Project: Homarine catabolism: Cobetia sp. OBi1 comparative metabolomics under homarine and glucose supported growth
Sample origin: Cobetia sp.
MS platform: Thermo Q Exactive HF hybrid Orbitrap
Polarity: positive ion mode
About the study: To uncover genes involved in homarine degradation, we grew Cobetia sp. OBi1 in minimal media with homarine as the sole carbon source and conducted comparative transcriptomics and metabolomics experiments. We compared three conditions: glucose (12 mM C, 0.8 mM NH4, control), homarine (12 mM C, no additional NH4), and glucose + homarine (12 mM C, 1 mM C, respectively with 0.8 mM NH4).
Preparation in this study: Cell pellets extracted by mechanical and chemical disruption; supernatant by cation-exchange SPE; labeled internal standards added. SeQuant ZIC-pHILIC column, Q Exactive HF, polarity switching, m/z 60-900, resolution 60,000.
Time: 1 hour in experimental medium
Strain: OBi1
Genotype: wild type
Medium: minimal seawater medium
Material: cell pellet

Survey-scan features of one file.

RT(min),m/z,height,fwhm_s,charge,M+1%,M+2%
19.16,140.143,8.3e3,24,-,-,-
19.16,112.040,8.0e3,24,-,-,-
19.18,286.249,1.0e4,203,-,-,-
19.18,399.891,9.5e3,79,-,-,-
19.18,422.869,8.1e3,10,-,-,-
19.25,82.014,1.3e4,259,-,-,-
19.27,152.128,8.5e3,37,-,-,-
19.28,236.899,8.9e3,22,-,-,-
19.30,401.887,7.7e3,35,-,-,-
19.35,413.988,1.5e4,231,-,-,-
19.35,230.085,8.1e3,18,-,-,-
19.37,166.071,8.3e3,69,-,-,-
19.49,159.076,5.1e4,4,-,-,-
19.49,148.061,3.1e4,5,-,-,-
19.49,223.945,8.4e3,17,-,-,-
19.49,196.108,7.9e3,6,-,-,-
19.53,290.975,8.1e3,44,-,-,-
19.55,179.035,1.3e4,115,-,-,-
19.62,186.912,1.5e4,204,-,-,-
19.62,184.075,7.9e3,113,-,-,-
19.65,250.942,8.5e3,64,-,-,-
19.65,104.107,8.3e3,84,-,-,-
19.67,286.249,8.3e3,44,-,-,-
19.69,219.989,1.0e4,51,-,-,-
19.69,382.877,8.4e3,34,-,-,-
19.75,159.076,9.4e4,7,-,-,-
19.75,148.060,4.6e4,7,-,-,-
19.75,149.117,9.1e3,33,-,-,-
19.75,114.559,8.5e3,29,-,-,-
19.77,96.056,5.1e4,22,-,-,-
19.77,106.065,1.3e4,20,-,-,-
19.77,72.045,8.4e3,127,-,-,-
19.79,112.062,9.4e4,23,-,-,-
19.79,120.056,2.4e4,18,-,-,-
19.79,85.051,1.7e4,24,-,-,-
19.79,120.081,1.1e4,17,-,-,-
19.79,97.051,9.6e3,17,-,-,-
19.79,122.060,9.0e3,28,-,-,-
19.79,250.051,8.1e3,27,-,-,-
19.81,447.347,2.3e4,9,1,38,-
